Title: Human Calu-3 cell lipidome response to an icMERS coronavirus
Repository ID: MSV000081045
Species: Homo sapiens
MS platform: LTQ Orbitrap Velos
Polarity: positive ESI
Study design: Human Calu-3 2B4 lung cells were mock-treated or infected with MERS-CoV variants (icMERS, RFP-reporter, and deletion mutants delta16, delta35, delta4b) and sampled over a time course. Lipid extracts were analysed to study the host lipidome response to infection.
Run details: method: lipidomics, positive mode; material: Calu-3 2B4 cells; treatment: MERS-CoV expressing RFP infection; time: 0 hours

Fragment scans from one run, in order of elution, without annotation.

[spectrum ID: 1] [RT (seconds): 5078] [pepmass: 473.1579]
#m/z | relative abundance
237.0060 | 100
417.2303 | 80
455.3828 | 23
415.1982 | 13
413.1773 | 12
388.1461 | 10
195.0981 | 10
454.3758 | 8
385.2406 | 7
456.3128 | 7
391.1534 | 6
399.2095 | 5
429.3000 | 5
288.9007 | 5

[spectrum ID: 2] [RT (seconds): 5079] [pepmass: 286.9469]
#m/z | relative abundance
104.9921 | 100
177.0673 | 17
205.0433 | 3

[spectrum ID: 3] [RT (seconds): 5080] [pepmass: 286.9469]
#m/z | relative abundance
104.9400 | 100
269.1812 | 52
204.9367 | 22
229.0175 | 22
245.1177 | 17
227.0114 | 14
244.1081 | 14
268.2287 | 14
226.1483 | 10
270.1052 | 10
213.1211 | 7
225.0359 | 7
243.1435 | 6
202.0582 | 6

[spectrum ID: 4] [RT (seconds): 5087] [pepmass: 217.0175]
#m/z | relative abundance
157.0314 | 100
173.0911 | 42
199.1049 | 34
155.1681 | 28
175.0509 | 12
161.0829 | 9
59.0718 | 7
158.0150 | 7
175.9854 | 6
114.9844 | 6
200.1605 | 4
173.9687 | 4
110.9532 | 3
181.0477 | 2

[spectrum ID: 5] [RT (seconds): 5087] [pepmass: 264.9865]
#m/z | relative abundance
222.9767 | 100
264.9869 | 76
223.9782 | 30
221.9928 | 6
224.9790 | 5
247.2422 | 4

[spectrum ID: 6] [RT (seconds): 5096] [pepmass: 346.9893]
#m/z | relative abundance
329.2511 | 100
286.9376 | 59
186.9008 | 21
303.1930 | 20
311.3513 | 18
328.3467 | 18
289.0790 | 17
265.0198 | 15
330.2224 | 13
262.0331 | 12
290.3545 | 11
301.3013 | 10
259.1732 | 9
277.2700 | 9

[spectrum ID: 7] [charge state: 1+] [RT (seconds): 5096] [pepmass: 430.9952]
#m/z | relative abundance
98.9839 | 100
311.2945 | 69
104.9921 | 49
208.9530 | 26
210.9500 | 14
312.2973 | 10
361.0258 | 4
316.9261 | 4
309.3246 | 3
343.0142 | 3
342.0177 | 3
366.8585 | 3
147.0657 | 2
219.1005 | 2

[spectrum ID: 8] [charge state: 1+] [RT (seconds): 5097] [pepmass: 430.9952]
#m/z | relative abundance
320.8624 | 100
348.9644 | 85
311.2604 | 76
413.3741 | 68
318.8654 | 55
412.2946 | 32
371.1737 | 29
373.1362 | 28
104.9627 | 27
343.1061 | 19
237.0280 | 19
395.3137 | 16
346.1175 | 14
208.9573 | 14

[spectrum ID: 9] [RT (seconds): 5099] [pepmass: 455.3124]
#m/z | relative abundance
437.3186 | 100
395.1844 | 57
372.9855 | 51
438.3362 | 37
397.2023 | 32
371.0378 | 28
315.1267 | 21
367.2682 | 20
209.0616 | 19
329.2368 | 17
396.3799 | 17
325.1608 | 15
381.2625 | 14
370.1340 | 13

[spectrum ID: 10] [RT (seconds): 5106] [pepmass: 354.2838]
#m/z | relative abundance
103.0457 | 100
175.0574 | 51
337.2672 | 40
336.2767 | 24
294.2614 | 7
295.2395 | 6
297.2445 | 4
269.1403 | 4
273.1847 | 4
267.0125 | 3
266.3309 | 3
312.2860 | 3
272.0612 | 3
318.3870 | 3

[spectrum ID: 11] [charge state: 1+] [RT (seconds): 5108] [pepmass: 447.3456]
#m/z | relative abundance
289.0393 | 100
141.0145 | 85
307.1199 | 37
85.0140 | 27
99.0238 | 20
447.3500 | 11
148.9224 | 8
429.2885 | 7
387.2337 | 3
431.0994 | 2
83.0996 | 2

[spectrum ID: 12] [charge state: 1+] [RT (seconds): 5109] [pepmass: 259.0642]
#m/z | relative abundance
217.0029 | 100
241.1746 | 50
156.9696 | 45
242.1786 | 38
199.0884 | 23
177.0602 | 20
215.1271 | 11
185.1812 | 11
240.2640 | 9
198.0731 | 8
201.0506 | 8
227.1697 | 7
151.1536 | 7
223.2586 | 7

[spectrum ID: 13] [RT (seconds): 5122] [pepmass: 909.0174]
#m/z | relative abundance
850.9330 | 100
849.5982 | 73
824.3481 | 19
890.6697 | 19
625.5364 | 19
891.7367 | 19
649.6030 | 14
823.4939 | 13
626.6583 | 13
627.6004 | 12
607.6355 | 10
848.3724 | 8
635.7011 | 7
851.8218 | 7

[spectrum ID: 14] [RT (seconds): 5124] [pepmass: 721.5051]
#m/z | relative abundance
703.8697 | 100
661.4550 | 73
704.7183 | 43
702.8846 | 37
663.6005 | 23
636.4244 | 22
183.9554 | 21
660.7939 | 19
639.0683 | 19
637.2405 | 17
678.4609 | 17
685.5629 | 15
686.4044 | 13
597.6039 | 11

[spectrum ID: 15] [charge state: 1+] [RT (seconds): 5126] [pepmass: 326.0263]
#m/z | relative abundance
266.9866 | 100
224.9790 | 59
223.9948 | 25
267.0110 | 21
249.9744 | 14
266.0059 | 12
98.9839 | 10
267.9933 | 8
233.0363 | 5
163.0338 | 4
174.9917 | 3
183.0234 | 2
245.1479 | 2
195.0977 | 2

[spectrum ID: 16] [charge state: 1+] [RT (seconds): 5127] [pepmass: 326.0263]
#m/z | relative abundance
267.1147 | 100
250.9459 | 35
309.2905 | 23
308.2693 | 10
197.0603 | 9
245.1017 | 9
285.1249 | 8
183.0500 | 7
310.2408 | 6
175.0135 | 6
253.0818 | 5
269.1293 | 5
122.9898 | 4
137.0496 | 4

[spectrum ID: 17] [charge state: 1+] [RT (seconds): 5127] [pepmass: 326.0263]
#m/z | relative abundance
266.9894 | 100
266.0060 | 42
224.9789 | 34
223.9782 | 8
222.9934 | 4
265.0049 | 2

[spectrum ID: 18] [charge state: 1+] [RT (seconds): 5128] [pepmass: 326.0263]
#m/z | relative abundance
265.9739 | 100
308.2140 | 49
307.2121 | 34
267.0055 | 30
265.2279 | 14
309.1756 | 10
284.1003 | 8
268.0630 | 8
291.2062 | 6
244.0580 | 5
193.8951 | 5
289.3340 | 5
250.1890 | 4
183.0527 | 4

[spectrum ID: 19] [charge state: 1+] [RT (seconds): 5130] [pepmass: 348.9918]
#m/z | relative abundance
331.2599 | 100
291.2146 | 37
267.1248 | 34
289.2505 | 28
305.2072 | 12
330.2778 | 10
307.3078 | 10
235.1940 | 10
261.2279 | 10
303.1377 | 9
123.0065 | 9
332.2576 | 9
165.2086 | 9
195.2021 | 9

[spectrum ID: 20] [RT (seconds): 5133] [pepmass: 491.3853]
#m/z | relative abundance
473.4358 | 100
431.3567 | 58
433.2926 | 44
409.1302 | 27
474.4259 | 24
455.4082 | 15
447.5100 | 12
417.3763 | 11
429.4203 | 11
407.1939 | 11
403.3840 | 9
409.9644 | 9
415.4232 | 8
435.3789 | 8

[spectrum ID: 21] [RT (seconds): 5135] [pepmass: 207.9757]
#m/z | relative abundance
191.1509 | 100
190.2157 | 86
166.0617 | 49
167.0421 | 36
162.1749 | 29
189.0983 | 26
164.1252 | 25
180.1650 | 24
163.1774 | 23
165.0816 | 20
152.1398 | 16
179.1946 | 12
107.0650 | 10
150.1903 | 10

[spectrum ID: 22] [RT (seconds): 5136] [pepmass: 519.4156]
#m/z | relative abundance
501.4993 | 100
459.3900 | 38
461.4391 | 25
502.4471 | 17
434.9911 | 14
437.2852 | 12
477.2988 | 11
483.4845 | 11
445.4379 | 10
431.3985 | 10
460.8053 | 8
473.4586 | 8
433.8694 | 7
387.2855 | 7

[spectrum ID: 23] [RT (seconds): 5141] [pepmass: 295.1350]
#m/z | relative abundance
179.0273 | 100
277.2123 | 52
237.1101 | 38
207.0992 | 37
237.0596 | 33
138.0001 | 33
277.1378 | 27
180.9158 | 24
149.1337 | 24
109.1010 | 22
181.0827 | 20
123.0793 | 19
116.9675 | 19
125.0948 | 17

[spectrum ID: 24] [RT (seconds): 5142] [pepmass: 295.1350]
#m/z | relative abundance
277.2149 | 100
237.0432 | 41
235.1199 | 26
278.2647 | 17
179.0211 | 13
259.2406 | 10
123.0603 | 9
253.1715 | 9
207.0921 | 8
267.1977 | 8
239.1050 | 6
249.2276 | 6
251.1533 | 6
183.0692 | 5

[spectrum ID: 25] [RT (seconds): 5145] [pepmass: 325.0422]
#m/z | relative abundance
265.0077 | 100
307.2862 | 76
267.0789 | 28
266.0434 | 27
289.3401 | 18
306.2370 | 17
237.2062 | 9
251.1078 | 8
263.2738 | 8
243.1241 | 7
137.0726 | 7
283.2517 | 7
308.3694 | 7
193.1002 | 6

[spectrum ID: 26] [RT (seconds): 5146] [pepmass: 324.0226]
#m/z | relative abundance
306.2098 | 100
264.0488 | 73
264.9858 | 58
305.3015 | 54
307.1499 | 31
266.1591 | 24
282.1940 | 16
179.0230 | 16
263.2482 | 14
238.9596 | 13
281.2686 | 12
278.2422 | 12
180.0144 | 10
235.1811 | 9

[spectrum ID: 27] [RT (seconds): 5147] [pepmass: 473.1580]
#m/z | relative abundance
237.0351 | 100
417.2757 | 78
455.3777 | 25
413.1155 | 14
415.3011 | 11
456.3461 | 10
391.1115 | 9
454.4880 | 8
385.3330 | 7
195.0701 | 7
388.2539 | 6
389.0949 | 6
437.4491 | 4
289.0508 | 4

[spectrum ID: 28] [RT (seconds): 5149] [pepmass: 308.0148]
#m/z | relative abundance
290.1990 | 100
267.0389 | 52
291.2236 | 43
178.1038 | 24
289.2890 | 23
248.1283 | 21
266.0806 | 16
249.0924 | 15
234.1516 | 13
250.0809 | 12
236.2896 | 11
264.1762 | 11
251.2000 | 10
247.2141 | 10

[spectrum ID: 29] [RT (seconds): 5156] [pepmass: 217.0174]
#m/z | relative abundance
157.0511 | 100
173.1337 | 50
155.0010 | 35
199.0818 | 33
174.9685 | 18
115.0758 | 11
157.9615 | 9
110.9797 | 8
189.1772 | 7
175.9959 | 5
119.0971 | 4
198.2041 | 4
155.9360 | 3
171.1411 | 3

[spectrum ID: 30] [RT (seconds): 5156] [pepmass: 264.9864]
#m/z | relative abundance
222.9768 | 100
264.9869 | 80
223.9783 | 34
221.9927 | 7
224.9790 | 6
247.2423 | 4
247.9724 | 3

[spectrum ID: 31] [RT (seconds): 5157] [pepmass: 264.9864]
#m/z | relative abundance
247.1739 | 100
246.2350 | 12
205.1184 | 10
149.1668 | 8
219.2188 | 8
151.0823 | 8
207.1355 | 8
137.1193 | 8
177.0754 | 6
108.9645 | 6
123.0770 | 6
111.0992 | 5
237.1746 | 5
229.1950 | 5

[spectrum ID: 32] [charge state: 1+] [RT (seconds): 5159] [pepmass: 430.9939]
#m/z | relative abundance
98.9839 | 100
311.2949 | 70
104.9921 | 53
208.9533 | 27
210.9510 | 14
312.2983 | 13
227.0415 | 4
343.0114 | 4
123.1181 | 3
211.0896 | 3
143.8330 | 3
109.1011 | 3
327.6681 | 3
153.8123 | 3

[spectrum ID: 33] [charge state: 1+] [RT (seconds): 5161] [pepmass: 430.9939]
#m/z | relative abundance
311.2690 | 100
320.8048 | 62
413.3179 | 56
348.9597 | 51
318.9306 | 42
312.3016 | 18
373.2313 | 17
104.8553 | 17
237.1182 | 16
371.1368 | 16
414.3406 | 14
343.1254 | 13
412.4600 | 13
395.3099 | 12

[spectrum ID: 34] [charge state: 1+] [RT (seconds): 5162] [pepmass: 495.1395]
#m/z | relative abundance
259.0648 | 100
439.2032 | 55
383.1410 | 24
327.0774 | 4

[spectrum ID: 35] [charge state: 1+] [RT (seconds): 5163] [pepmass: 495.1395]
#m/z | relative abundance
259.0149 | 100
439.2125 | 84
477.4707 | 21
435.3735 | 10
437.2331 | 7
476.4252 | 7
413.2957 | 6
421.2651 | 4
410.2119 | 4
478.3685 | 4
383.1312 | 4
459.3960 | 4
452.6824 | 3
407.2274 | 2

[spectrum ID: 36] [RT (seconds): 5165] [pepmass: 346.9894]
#m/z | relative abundance
104.9922 | 100
286.9807 | 48
291.0774 | 42
217.8092 | 29
123.1159 | 25
298.6928 | 23
100.1033 | 23
135.1561 | 22
167.0108 | 21
119.0631 | 20

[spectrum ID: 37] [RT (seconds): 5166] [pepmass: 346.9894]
#m/z | relative abundance
329.1327 | 100
286.9532 | 41
264.9589 | 21
259.0725 | 17
289.1976 | 16
231.0440 | 14
186.9564 | 13
219.1793 | 12
310.9468 | 12
330.2673 | 12
161.0219 | 12
203.0394 | 10
167.1355 | 9
105.0542 | 9

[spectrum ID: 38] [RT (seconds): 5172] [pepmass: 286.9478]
#m/z | relative abundance
104.9921 | 100
177.0674 | 25
205.0450 | 4
208.0345 | 3
125.0001 | 2
203.0140 | 2

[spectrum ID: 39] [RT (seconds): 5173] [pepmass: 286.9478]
#m/z | relative abundance
104.9614 | 100
269.1966 | 40
227.0879 | 26
205.0680 | 24
229.0755 | 18
177.0149 | 12
268.3095 | 12
244.0515 | 11
245.1318 | 8
270.2736 | 7
199.0978 | 6
228.1891 | 6
241.2220 | 5
243.0815 | 5

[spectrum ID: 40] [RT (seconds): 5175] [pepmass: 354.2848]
#m/z | relative abundance
103.0215 | 100
175.0758 | 62
337.2970 | 33
336.3523 | 31
294.1127 | 6
295.1507 | 5
296.1716 | 4
297.2173 | 3
267.1466 | 3
318.2959 | 3
272.3290 | 2
270.0781 | 2
265.2372 | 2

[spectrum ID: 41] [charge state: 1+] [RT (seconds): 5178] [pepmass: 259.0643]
#m/z | relative abundance
216.8687 | 100
241.1528 | 59
240.1971 | 24
199.1366 | 23
157.0224 | 19
223.1998 | 18
201.1214 | 17
177.0835 | 14
242.2165 | 9
215.1454 | 8
174.0645 | 8
231.2234 | 7
217.8957 | 7
164.1200 | 5

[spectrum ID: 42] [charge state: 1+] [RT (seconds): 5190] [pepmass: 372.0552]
#m/z | relative abundance
228.9014 | 100
315.0111 | 29
104.9921 | 6
138.9927 | 4
283.2627 | 2
314.0028 | 2
120.9818 | 2
297.9846 | 2
162.0085 | 2

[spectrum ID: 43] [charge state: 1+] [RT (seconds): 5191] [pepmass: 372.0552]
#m/z | relative abundance
314.0526 | 100
354.2705 | 11
315.0686 | 11
290.0377 | 6
286.8793 | 5
355.2846 | 5
353.4221 | 5
290.9951 | 5
313.2361 | 5
283.2868 | 4
312.1176 | 4
356.1863 | 2
329.9367 | 2
295.1028 | 2

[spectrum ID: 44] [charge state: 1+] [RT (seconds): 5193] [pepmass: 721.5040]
#m/z | relative abundance
703.6813 | 100
661.5250 | 57
639.5880 | 36
660.8882 | 35
704.5427 | 31
663.5602 | 29
702.6393 | 27
637.3683 | 25
659.5967 | 24
184.0494 | 22
636.4694 | 20
685.6044 | 20
547.4269 | 13
485.3575 | 13

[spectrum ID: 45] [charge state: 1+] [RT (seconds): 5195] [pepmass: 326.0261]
#m/z | relative abundance
266.9867 | 100
224.9791 | 53
223.9948 | 26
267.0109 | 23
98.9840 | 13
249.9742 | 12
266.0057 | 11
267.9940 | 7
163.0339 | 5
233.0357 | 5
174.9920 | 3
153.0693 | 2
197.0790 | 2
253.1411 | 2

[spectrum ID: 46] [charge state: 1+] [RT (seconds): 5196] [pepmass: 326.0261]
#m/z | relative abundance
267.0326 | 100
250.9727 | 29
309.3296 | 26
197.1299 | 12
245.1148 | 10
253.1653 | 9
310.3098 | 9
136.9827 | 8
133.0981 | 7
268.1401 | 6
266.1024 | 6
285.2230 | 6
269.2554 | 5
239.2055 | 5

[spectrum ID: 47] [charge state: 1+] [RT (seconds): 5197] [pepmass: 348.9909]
#m/z | relative abundance
331.3567 | 100
289.0120 | 32
266.9623 | 27
291.1202 | 17
330.2675 | 16
313.1758 | 16
303.2871 | 11
332.2950 | 10
137.0406 | 9
149.1754 | 7
306.2145 | 7
272.9713 | 7
123.0956 | 7
340.3105 | 7

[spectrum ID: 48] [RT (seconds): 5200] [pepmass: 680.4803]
#m/z | relative abundance
662.6160 | 100
663.5864 | 66
622.5750 | 42
624.4611 | 33
595.4579 | 27
623.4993 | 24
621.4709 | 19
596.3138 | 15
645.4794 | 14
619.6497 | 13
644.5667 | 13
599.1980 | 13
620.5268 | 12
603.4860 | 12

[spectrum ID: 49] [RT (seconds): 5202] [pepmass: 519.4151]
#m/z | relative abundance
501.4329 | 100
459.3548 | 41
461.3639 | 31
502.5143 | 23
445.4205 | 13
458.6794 | 13
437.3056 | 13
435.1496 | 12
475.4963 | 11
510.6682 | 11
476.5719 | 11
460.3468 | 9
483.5258 | 9
434.2006 | 9

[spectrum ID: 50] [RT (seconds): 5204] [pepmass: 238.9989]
#m/z | relative abundance
196.0395 | 100
195.0361 | 49
116.9680 | 46
117.9712 | 20
239.0001 | 18
197.0408 | 16
179.0269 | 13
138.0004 | 11
180.9949 | 7
162.0004 | 4
134.9783 | 3
182.1539 | 3
135.9819 | 2

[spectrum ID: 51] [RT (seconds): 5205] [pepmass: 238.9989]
#m/z | relative abundance
196.0026 | 100
178.9806 | 52
194.9966 | 48
197.0337 | 33
221.1573 | 24
182.1682 | 5
222.2245 | 4
133.0045 | 4
181.1338 | 4
138.0207 | 3
178.1761 | 3
124.0016 | 3
220.2022 | 3
177.1220 | 2

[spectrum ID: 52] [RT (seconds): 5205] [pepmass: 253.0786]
#m/z | relative abundance
168.9841 | 100
196.1695 | 56
108.9263 | 33
211.0310 | 26
236.2011 | 18
116.9679 | 17
193.0024 | 14
132.9630 | 14
138.1276 | 13
150.9558 | 9
235.2192 | 8
178.1594 | 8
139.1114 | 7
195.1003 | 6

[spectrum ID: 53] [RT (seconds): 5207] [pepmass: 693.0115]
#m/z | relative abundance
634.9645 | 100
674.7089 | 39
675.6006 | 37
633.5623 | 23
632.6804 | 17
608.2503 | 14
611.3723 | 11
309.2672 | 10
676.5474 | 8
619.4875 | 7
437.2492 | 6
561.6500 | 4
656.7497 | 4
657.6123 | 4

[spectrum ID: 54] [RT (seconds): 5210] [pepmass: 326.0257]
#m/z | relative abundance
266.9892 | 100
266.0057 | 46
224.9788 | 18
223.9781 | 4
265.0045 | 3
222.9937 | 2

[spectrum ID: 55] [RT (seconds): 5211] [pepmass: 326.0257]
#m/z | relative abundance
265.9691 | 100
308.2795 | 35
267.0835 | 30
307.2812 | 30
309.2281 | 14
265.0863 | 10
181.1879 | 7
268.1107 | 6
251.1237 | 5
291.2979 | 5
252.0864 | 4
241.0229 | 4
289.2808 | 4
263.2383 | 4

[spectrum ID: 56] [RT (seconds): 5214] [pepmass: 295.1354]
#m/z | relative abundance
277.1688 | 100
237.0357 | 34
235.1476 | 21
278.2388 | 16
179.0097 | 15
249.2044 | 13
253.1346 | 12
259.2352 | 10
267.3118 | 8
207.0618 | 8
239.1949 | 7
123.0228 | 7
193.2032 | 7
149.0444 | 7

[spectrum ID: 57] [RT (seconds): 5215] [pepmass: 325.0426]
#m/z | relative abundance
265.0445 | 100
307.2853 | 80
266.0230 | 25
306.2554 | 20
267.0997 | 19
242.9937 | 15
289.2733 | 14
237.1825 | 12
251.2042 | 12
264.1639 | 10
308.1675 | 8
110.9889 | 7
193.0756 | 7
181.0573 | 7

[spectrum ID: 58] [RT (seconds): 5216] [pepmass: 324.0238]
#m/z | relative abundance
306.2960 | 100
264.1613 | 75
265.1393 | 62
305.2498 | 61
307.2464 | 44
263.2749 | 17
239.0894 | 16
266.2069 | 15
282.1739 | 14
179.0551 | 12
180.1035 | 12
281.1126 | 9
249.2942 | 9
235.2116 | 8

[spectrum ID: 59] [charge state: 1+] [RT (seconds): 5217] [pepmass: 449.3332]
#m/z | relative abundance
150.0269 | 100
149.0235 | 88
389.2352 | 83
179.0261 | 81
224.9754 | 78
95.0852 | 66
183.9643 | 56
229.9699 | 54
137.0963 | 54
315.2521 | 53
309.8556 | 53
148.0001 | 52
306.2006 | 50
169.0558 | 46

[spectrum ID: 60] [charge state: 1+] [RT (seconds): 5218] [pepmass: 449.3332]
#m/z | relative abundance
431.4746 | 100
389.1558 | 57
291.2392 | 40
391.2472 | 23
290.2466 | 22
141.1404 | 19
413.3786 | 18
142.1040 | 17
361.2645 | 17
85.1037 | 15
365.1880 | 15
289.2852 | 14
432.3982 | 13
367.1326 | 13
